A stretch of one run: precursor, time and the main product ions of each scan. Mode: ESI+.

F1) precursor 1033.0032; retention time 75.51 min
142.840	5
184.071	100
268.868	5
329.317	5
390.026	11
489.885	6
655.291	5
754.838	5
844.133	5
1024.815	5

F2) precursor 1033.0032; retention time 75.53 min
619.708	11
647.498	12
648.908	14
734.013	15
759.121	14
759.847	50
990.811	13
1000.222	11
1014.997	19
1016.061	100

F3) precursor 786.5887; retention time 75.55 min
184.067	100
185.015	4
392.409	6
522.389	3
549.265	2
726.617	4
728.871	2
753.042	2
756.886	3
768.612	13

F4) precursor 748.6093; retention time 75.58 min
184.012	100
185.033	8
186.097	4
364.362	7
385.318	3
549.170	4
607.680	3
687.930	4
729.893	8
730.741	11

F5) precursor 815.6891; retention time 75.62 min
184.014	100
756.397	8
757.657	10
758.842	7
780.920	6
787.988	9
791.104	7
791.929	9
797.801	43
798.752	12

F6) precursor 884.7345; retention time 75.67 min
183.966	100
184.895	6
410.494	2
601.860	5
628.661	2
655.658	3
824.490	4
865.951	9
866.929	8
867.924	4

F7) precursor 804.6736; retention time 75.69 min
184.011	100
184.987	5
221.135	2
591.369	2
663.393	6
730.854	3
744.392	2
745.507	3
786.641	4
787.738	3

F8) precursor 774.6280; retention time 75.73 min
183.978	100
186.123	2
414.281	2
611.938	2
619.442	2
633.597	3
697.795	2
731.509	8
752.677	1
756.818	6

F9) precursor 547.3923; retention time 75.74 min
95.084	3
97.100	3
109.100	5
121.063	4
133.084	9
193.010	38
224.975	5
248.205	3
263.015	13
305.134	100

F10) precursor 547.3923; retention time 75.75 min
305.072	100
323.100	23
417.143	9
434.258	4
435.333	56
487.339	5
489.219	6
529.529	23
530.431	56
538.778	5

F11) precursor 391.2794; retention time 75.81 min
71.076	6
113.073	27
148.959	85
166.989	19
260.979	24
279.095	100
331.108	3
333.289	2
373.286	6
374.192	1

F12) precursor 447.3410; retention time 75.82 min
99.091	12
141.074	65
148.945	6
289.030	100
307.153	31
403.336	4
429.287	31
430.232	4
431.138	4
438.223	4

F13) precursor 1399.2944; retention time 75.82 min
353.325	13
553.631	12
613.790	12
900.059	12
955.078	22
1145.917	11
1147.862	11
1174.242	10
1382.320	17
1383.411	100

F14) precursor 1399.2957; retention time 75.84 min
345.363	52
999.726	39
1008.335	47
1095.953	43
1132.999	44
1362.804	100
1376.734	41
1381.586	64
1382.396	76
1383.577	54

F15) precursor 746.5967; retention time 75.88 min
184.001	100
184.908	3
547.312	5
605.547	22
686.509	1
688.203	1
703.640	3
727.824	1
728.608	5
729.578	5

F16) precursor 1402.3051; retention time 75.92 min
614.625	23
702.150	26
1060.065	27
1215.561	28
1229.128	26
1323.487	22
1344.459	26
1383.953	100
1384.728	75
1385.505	41

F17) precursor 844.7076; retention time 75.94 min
184.002	100
185.006	4
464.480	10
590.814	4
659.742	7
784.880	4
785.718	7
807.045	5
826.688	11
827.777	7

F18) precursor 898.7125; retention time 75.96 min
184.046	100
410.492	16
599.674	25
601.658	11
838.681	10
839.836	23
854.751	13
862.463	12
880.844	52
881.874	76

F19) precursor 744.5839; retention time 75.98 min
184.004	75
480.430	3
504.379	5
603.529	100
618.195	1
684.281	4
685.819	3
725.911	6
726.738	8
727.467	7

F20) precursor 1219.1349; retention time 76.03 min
649.728	34
917.993	100
929.982	34
1038.233	26
1159.301	29
1163.370	42
1177.490	67
1179.075	33
1187.459	25
1201.475	71

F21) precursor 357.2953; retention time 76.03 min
109.100	6
115.038	100
121.100	9
224.976	9
263.017	6
287.003	15
314.922	8
315.169	7
332.933	10
339.219	6

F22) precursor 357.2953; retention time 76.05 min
113.074	9
114.978	39
133.077	16
227.160	13
245.185	100
269.264	8
297.244	19
339.200	72
340.196	11
357.299	11

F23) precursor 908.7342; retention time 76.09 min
184.023	45
607.703	28
625.727	18
635.711	15
796.861	19
848.602	17
849.773	100
882.257	17
890.946	24
891.843	20

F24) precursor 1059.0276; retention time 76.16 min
678.636	30
703.776	100
758.643	63
951.654	39
988.146	41
1018.057	62
1021.569	28
1023.237	41
1026.813	56
1040.760	29

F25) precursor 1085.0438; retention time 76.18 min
466.709	27
683.557	20
793.447	28
907.539	28
979.100	14
1024.846	31
1041.208	46
1043.144	62
1048.290	40
1067.450	100

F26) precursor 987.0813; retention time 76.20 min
577.578	18
600.393	18
603.641	47
633.635	14
659.655	18
687.717	100
689.754	24
969.134	54
970.070	98
970.870	21

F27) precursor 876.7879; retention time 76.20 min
95.084	36
109.100	35
121.100	19
123.115	13
135.115	15
146.980	14
149.130	11
184.071	100
577.510	36
603.525	19

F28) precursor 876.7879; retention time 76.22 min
549.570	3
575.728	6
577.556	100
579.601	3
603.619	48
605.538	8
620.438	2
817.686	26
859.117	6
859.968	16

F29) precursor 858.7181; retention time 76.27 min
183.993	100
185.013	8
186.098	2
474.676	1
510.468	1
717.647	3
798.669	2
840.626	5
841.523	5

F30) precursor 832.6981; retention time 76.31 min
184.012	100
185.052	23
186.073	13
355.059	5
594.610	4
772.186	2
804.804	3
814.864	11
815.648	5
820.577	4

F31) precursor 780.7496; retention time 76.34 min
98.002	21
98.971	21
130.844	17
146.979	61
184.071	100
194.164	19
239.983	16
433.493	20
510.818	22
719.404	20

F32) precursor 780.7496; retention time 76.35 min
392.288	26
597.464	15
638.456	13
720.608	14
721.556	100
737.560	42
747.576	14
750.018	15
762.521	25
763.620	24

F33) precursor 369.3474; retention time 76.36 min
109.100	6
135.115	10
147.115	12
149.130	6
161.130	13
175.146	6
243.207	6
259.238	6
327.074	18
369.347	100

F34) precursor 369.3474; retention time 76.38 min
161.070	56
189.164	51
203.129	62
233.253	60
243.197	100
259.254	67
287.257	81
309.203	58
327.116	66
351.306	89

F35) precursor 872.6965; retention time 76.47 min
184.002	100
185.079	5
464.488	9
575.553	9
687.678	11
812.724	5
813.795	11
854.021	5
854.781	5
855.751	27

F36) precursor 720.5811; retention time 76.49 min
183.967	100
211.029	1
415.425	1
555.949	1
579.416	5
580.512	3
593.498	1
660.331	2
702.616	6
703.530	3

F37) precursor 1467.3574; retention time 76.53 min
354.299	28
396.332	35
507.363	35
627.852	32
886.915	27
890.049	35
1392.101	59
1426.824	53
1450.483	80
1451.525	100

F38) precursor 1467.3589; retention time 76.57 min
493.744	58
863.705	70
1076.201	88
1237.982	62
1282.928	93
1397.631	65
1408.569	91
1425.988	69
1449.748	100
1459.694	66

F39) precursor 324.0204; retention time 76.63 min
168.097	3
221.980	4
240.146	4
263.994	100
265.073	59
281.255	5
282.137	3
305.304	11
306.249	36
307.220	10

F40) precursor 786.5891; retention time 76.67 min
184.005	100
392.290	3
504.478	3
506.675	2
726.497	3
727.969	3
743.407	2
751.578	3
763.299	2
768.882	5

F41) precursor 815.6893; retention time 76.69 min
183.995	100
661.914	6
674.444	6
689.759	5
755.692	15
772.818	8
780.904	7
783.505	8
797.680	47
798.609	15

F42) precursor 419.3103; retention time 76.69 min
95.084	7
107.083	4
109.100	6
117.068	7
123.115	5
135.079	23
149.021	100
177.164	4
361.170	4
401.245	5

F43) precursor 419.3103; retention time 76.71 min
85.089	9
127.036	44
148.900	15
275.047	100
293.060	35
359.210	11
361.011	4
383.415	3
401.338	27
402.288	11

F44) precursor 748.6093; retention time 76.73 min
184.017	100
185.008	7
364.311	18
385.345	5
510.522	3
607.594	6
688.489	3
705.581	3
730.168	8
731.352	11

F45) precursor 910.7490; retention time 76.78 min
184.077	93
549.279	41
626.840	61
627.632	50
628.725	37
825.798	45
850.751	43
851.719	40
852.771	67
892.522	100

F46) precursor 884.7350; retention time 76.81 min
184.056	100
185.047	2
602.542	2
620.629	2
701.795	2
824.618	4
825.594	2
848.888	1
866.208	3
867.409	2

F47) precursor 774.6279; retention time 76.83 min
184.004	100
184.986	4
518.320	3
714.760	3
716.526	3
730.659	3
731.537	10
746.839	5
756.687	10
757.601	5

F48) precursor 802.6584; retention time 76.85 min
184.002	100
546.468	1
619.778	1
657.794	1
661.772	5
742.158	2
759.602	1
767.222	1
784.318	2
784.950	3

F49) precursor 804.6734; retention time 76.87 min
184.013	100
184.963	7
186.166	2
621.854	3
663.586	2
761.525	2
774.648	3
782.044	2
786.698	8
787.644	6

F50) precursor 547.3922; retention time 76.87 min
95.084	4
109.099	3
121.063	4
121.100	3
133.084	7
193.010	52
248.205	4
263.015	12
305.134	100
467.215	3

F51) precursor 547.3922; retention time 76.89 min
305.086	100
323.156	23
417.333	5
435.210	67
487.477	4
489.304	6
511.289	4
529.486	20
530.334	53
538.466	4

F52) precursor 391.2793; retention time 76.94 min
113.059	26
148.968	80
166.986	17
259.924	2
261.132	22
279.081	100
331.058	2
333.028	1
362.922	1
373.336	5

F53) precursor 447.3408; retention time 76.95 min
141.050	62
149.066	6
289.046	100
307.253	30
387.317	6
401.271	3
419.439	3
429.401	16
430.334	9
438.425	3

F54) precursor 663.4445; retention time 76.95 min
439.197	14
495.259	100
551.320	69
607.382	19
663.446	2

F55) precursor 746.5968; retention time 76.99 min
184.033	100
185.022	1
547.405	6
604.858	1
605.616	24
687.860	2
703.643	3
727.872	2
728.875	3
729.635	4

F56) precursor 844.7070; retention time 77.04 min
183.961	100
464.426	8
580.623	4
703.429	3
721.009	5
721.654	3
784.553	5
785.699	16
826.606	10
827.853	8

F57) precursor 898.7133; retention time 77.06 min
183.986	80
492.654	9
599.546	14
601.504	21
715.678	8
786.772	11
838.663	15
839.843	10
880.660	24
881.723	100

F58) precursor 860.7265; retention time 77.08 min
184.009	100
185.010	22
186.068	9
493.821	5
675.604	6
719.964	7
726.469	4
842.886	14
843.911	7
852.212	9

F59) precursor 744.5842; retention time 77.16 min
184.010	59
480.402	1
504.295	2
603.588	100
684.502	8
685.555	5
725.838	4
726.869	6
727.626	3
735.291	2

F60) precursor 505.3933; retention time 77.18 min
445.191	32
446.151	11
447.370	28
448.388	10
459.423	12
469.474	9
470.381	14
487.464	100
488.345	50
497.185	19

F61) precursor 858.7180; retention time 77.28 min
184.038	100
184.984	7
186.057	1
594.620	2
675.706	1
717.734	2
840.045	1
841.116	2
841.756	1

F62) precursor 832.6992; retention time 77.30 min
183.984	100
184.943	11
186.059	4
359.095	2
481.434	2
773.537	4
797.735	2
801.987	2
814.461	5
815.788	5

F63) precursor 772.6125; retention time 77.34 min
184.001	100
565.528	2
631.642	3
684.649	2
712.742	3
713.615	9
714.466	4
729.508	10
754.724	7
755.593	3

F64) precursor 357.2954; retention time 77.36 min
95.084	8
109.100	7
115.037	100
133.047	8
224.975	9
240.936	5
272.912	9
287.003	24
314.918	6
332.931	13

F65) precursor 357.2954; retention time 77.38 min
245.257	27
269.307	10
287.223	10
297.111	33
299.139	11
313.347	8
315.315	10
321.256	9
339.244	100
340.325	14

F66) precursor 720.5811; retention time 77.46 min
184.008	100
185.075	2
577.883	1
579.563	4
580.633	3
593.370	2
594.398	2
660.555	3
702.344	8
703.456	2

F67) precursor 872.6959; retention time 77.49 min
184.035	100
464.516	15
478.512	5
490.443	7
575.588	5
601.648	7
813.867	7
853.900	7
854.793	9
855.650	26

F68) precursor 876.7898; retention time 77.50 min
95.084	11
97.100	8
109.100	9
146.980	15
184.071	100
185.074	10
265.249	14
577.511	96
603.526	45
817.596	11

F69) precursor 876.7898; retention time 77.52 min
549.528	3
577.519	100
578.299	7
602.500	3
603.574	40
605.764	5
817.641	68
855.081	3
858.661	8
859.698	25

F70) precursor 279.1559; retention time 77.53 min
95.084	20
109.100	22
121.100	27
123.115	31
149.021	100
201.044	31
205.970	28
207.970	28
219.037	45
261.158	19

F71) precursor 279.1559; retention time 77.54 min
137.025	7
149.021	9
205.211	44
219.046	15
233.189	10
235.269	6
237.182	6
251.274	6
261.095	100
262.181	7

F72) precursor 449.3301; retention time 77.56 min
291.181	9
309.274	9
375.379	9
389.112	40
390.297	9
391.163	36
392.481	10
419.095	11
431.333	100
432.312	32

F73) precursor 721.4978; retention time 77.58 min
183.993	29
185.030	4
364.280	3
467.223	3
494.870	3
617.542	4
661.779	4
679.402	6
704.315	22
705.469	100

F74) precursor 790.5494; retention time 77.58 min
104.106	1
120.965	2
124.998	4
128.105	3
133.084	2
146.979	1
164.006	2
184.071	100
185.074	11
186.075	3

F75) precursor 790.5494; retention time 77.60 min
184.031	86
573.509	22
591.444	89
605.768	21
649.676	90
730.783	25
731.534	76
747.573	100
755.540	26
772.781	68

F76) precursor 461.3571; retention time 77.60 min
95.084	9
109.100	10
137.999	13
149.021	43
179.024	21
222.973	100
223.975	28
224.975	23
459.183	10
461.362	10

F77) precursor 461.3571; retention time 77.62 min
99.108	13
141.104	29
155.039	49
289.200	47
303.088	45
401.258	53
403.276	74
405.353	21
443.271	100
444.299	41

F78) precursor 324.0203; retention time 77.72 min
222.167	3
252.234	3
263.992	100
264.983	45
266.061	4
280.304	4
281.260	3
305.263	7
306.288	23
307.099	4

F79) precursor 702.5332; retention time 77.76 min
339.409	38
364.297	100
420.330	6
503.299	30
561.566	10
572.379	6
642.711	7
684.311	45
685.390	22
686.616	11

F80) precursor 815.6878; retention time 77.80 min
184.089	100
477.377	5
559.318	5
660.715	4
692.486	6
717.347	4
727.633	9
756.721	7
797.484	34
798.091	11

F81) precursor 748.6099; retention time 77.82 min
184.013	100
185.081	7
364.244	13
385.371	4
510.481	3
607.664	4
688.395	3
705.708	4
730.408	13
731.345	4

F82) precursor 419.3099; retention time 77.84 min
109.099	7
117.068	7
121.100	7
123.116	7
135.079	27
149.021	100
217.059	5
275.971	4
360.834	20
361.168	13

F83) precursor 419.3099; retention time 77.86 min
85.076	8
127.069	37
148.930	12
275.054	100
293.104	27
359.081	9
361.016	6
378.198	4
401.293	21
402.252	6

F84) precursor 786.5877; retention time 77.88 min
183.974	100
364.326	2
392.300	3
580.414	2
601.693	3
628.573	2
726.538	3
727.453	3
768.618	15
769.564	5

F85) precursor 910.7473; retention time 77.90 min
184.048	100
504.411	29
798.752	37
825.735	44
834.695	17
850.642	79
851.587	53
879.634	16
892.882	85
893.805	21

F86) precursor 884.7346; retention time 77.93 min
183.990	100
504.428	3
592.602	2
620.477	2
628.416	2
701.809	3
824.533	3
825.718	1
866.388	3
867.589	2

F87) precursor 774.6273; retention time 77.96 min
183.986	100
185.009	4
185.943	1
390.273	1
414.337	2
487.587	1
505.508	1
731.501	18
756.847	4
757.676	3

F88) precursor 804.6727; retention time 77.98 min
183.966	100
185.017	6
509.499	2
621.750	2
663.631	3
745.602	3
761.659	4
773.252	2
786.595	8
787.592	6

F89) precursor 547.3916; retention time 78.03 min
305.137	100
323.141	21
417.096	9
435.245	49
487.294	7
489.308	5
528.733	3
529.520	17
530.447	47
538.342	3

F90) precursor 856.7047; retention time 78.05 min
183.983	100
573.713	1
574.588	1
588.470	1
592.628	2
599.668	4
600.650	1
616.625	1
797.728	4
839.016	4

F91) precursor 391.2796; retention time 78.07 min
71.085	6
113.076	29
148.950	84
166.981	18
261.093	23
278.061	1
279.080	100
331.087	2
333.122	1
373.215	7

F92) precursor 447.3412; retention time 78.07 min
85.085	12
141.062	53
289.111	100
307.144	21
387.161	6
388.865	5
405.423	3
429.308	21
430.322	9
447.341	29

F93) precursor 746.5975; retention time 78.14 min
184.033	100
185.085	2
547.504	6
604.585	1
605.578	24
703.529	7
710.553	1
727.885	2
728.665	7
729.590	3

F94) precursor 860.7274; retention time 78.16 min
184.020	100
185.084	26
186.163	6
492.438	6
504.410	4
666.443	4
800.243	5
801.652	7
842.818	8
843.755	16

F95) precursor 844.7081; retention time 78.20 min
184.026	100
464.512	8
537.495	4
561.042	3
588.622	4
659.728	5
785.783	8
816.631	5
826.790	7
827.701	9

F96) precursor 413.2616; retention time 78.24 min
255.102	17
269.180	16
301.167	100
353.002	18
355.124	18
371.215	16
377.153	9
394.387	13
395.247	62
396.164	17

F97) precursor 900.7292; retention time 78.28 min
183.970	100
492.427	14
577.814	15
601.667	52
603.660	23
605.591	13
840.582	11
841.733	47
882.299	20
883.814	81

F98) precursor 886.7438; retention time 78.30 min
184.113	100
185.061	17
186.057	14
504.372	12
826.543	21
827.625	11
828.868	12
868.263	16
869.201	9
869.881	13

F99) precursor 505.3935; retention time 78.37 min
419.404	12
445.246	39
446.225	16
447.292	23
449.259	10
461.468	9
469.438	11
487.349	100
488.266	87
497.029	40

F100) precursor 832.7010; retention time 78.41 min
183.997	100
185.053	13
186.038	2
576.958	2
745.566	3
772.790	3
774.651	3
803.490	3
814.646	4
815.715	5

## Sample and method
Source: Homo sapiens
Acquired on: LTQ Orbitrap Velos
Strain: Calu-3
Material: cultured lung cells, lipid extract
Treatment: mock infection
Method: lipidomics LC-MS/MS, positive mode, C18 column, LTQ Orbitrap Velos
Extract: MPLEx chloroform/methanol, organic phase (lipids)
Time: 24 h
Data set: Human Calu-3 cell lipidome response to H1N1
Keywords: omics, lipidomics, H7N9
